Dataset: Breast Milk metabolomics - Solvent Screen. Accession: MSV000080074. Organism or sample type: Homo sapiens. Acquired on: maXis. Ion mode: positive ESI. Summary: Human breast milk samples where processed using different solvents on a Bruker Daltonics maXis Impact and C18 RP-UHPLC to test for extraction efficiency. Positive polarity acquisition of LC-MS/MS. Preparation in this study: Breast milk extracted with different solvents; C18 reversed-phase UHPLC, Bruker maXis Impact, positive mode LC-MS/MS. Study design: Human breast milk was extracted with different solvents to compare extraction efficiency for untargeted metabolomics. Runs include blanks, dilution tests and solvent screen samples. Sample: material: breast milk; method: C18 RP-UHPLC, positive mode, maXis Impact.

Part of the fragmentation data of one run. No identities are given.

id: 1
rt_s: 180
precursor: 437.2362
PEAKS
293.839[10]
327.814[12]
339.300[11]
339.806[13]
360.225[10]
368.881[12]
369.218[12]
370.384[11]
412.882[10]
437.237[100]

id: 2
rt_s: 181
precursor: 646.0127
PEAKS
195.078[12]
417.479[12]
429.362[11]
429.835[10]
439.813[10]
479.255[11]
544.748[11]
601.217[10]
643.487[11]
644.007[100]

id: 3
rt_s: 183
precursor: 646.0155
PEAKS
136.074[11]
291.876[11]
305.990[11]
360.953[12]
396.911[11]
517.306[11]
534.257[12]
551.421[11]
622.026[13]
644.008[100]

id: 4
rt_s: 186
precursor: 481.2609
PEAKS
127.089[8]
130.087[14]
171.072[8]
247.055[8]
258.976[8]
305.858[8]
352.887[8]
365.446[8]
430.483[8]
481.262[100]

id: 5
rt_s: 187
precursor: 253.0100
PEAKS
110.068[12]
116.007[12]
133.970[20]
143.075[16]
165.899[12]
192.938[14]
198.927[17]
216.939[54]
234.950[100]
241.928[12]

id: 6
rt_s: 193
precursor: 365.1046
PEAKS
95.081[9]
135.017[8]
228.145[9]
260.867[8]
262.056[8]
287.882[9]
337.195[15]
339.216[11]
347.097[13]
365.107[100]

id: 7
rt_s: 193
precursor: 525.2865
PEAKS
85.065[10]
144.008[12]
304.004[11]
343.830[10]
384.935[11]
385.786[11]
389.889[13]
464.221[11]
484.263[11]
525.287[100]

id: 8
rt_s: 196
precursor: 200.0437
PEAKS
120.953[17]
122.952[17]
138.956[34]
140.956[24]
156.968[29]
158.969[50]
174.973[100]
175.973[22]
176.980[62]
194.988[16]

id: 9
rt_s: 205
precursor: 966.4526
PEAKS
213.087[100]
231.098[97]
310.177[68]
326.172[95]
330.161[35]
344.179[55]
473.223[57]
540.262[83]
542.243[43]
655.331[42]

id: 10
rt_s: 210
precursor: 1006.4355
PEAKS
213.087[40]
231.097[64]
243.135[40]
308.158[49]
310.174[64]
326.171[92]
344.182[57]
540.267[100]
541.266[36]
542.243[46]

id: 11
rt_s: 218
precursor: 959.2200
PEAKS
86.096[5]
143.116[5]
183.149[30]
184.151[5]
189.124[9]
211.143[28]
212.146[5]
286.176[100]
287.179[16]
385.244[6]

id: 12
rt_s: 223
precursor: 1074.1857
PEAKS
183.150[17]
189.124[5]
211.144[21]
244.093[4]
286.176[100]
287.178[18]
385.245[6]
775.006[4]
903.085[4]
939.785[4]
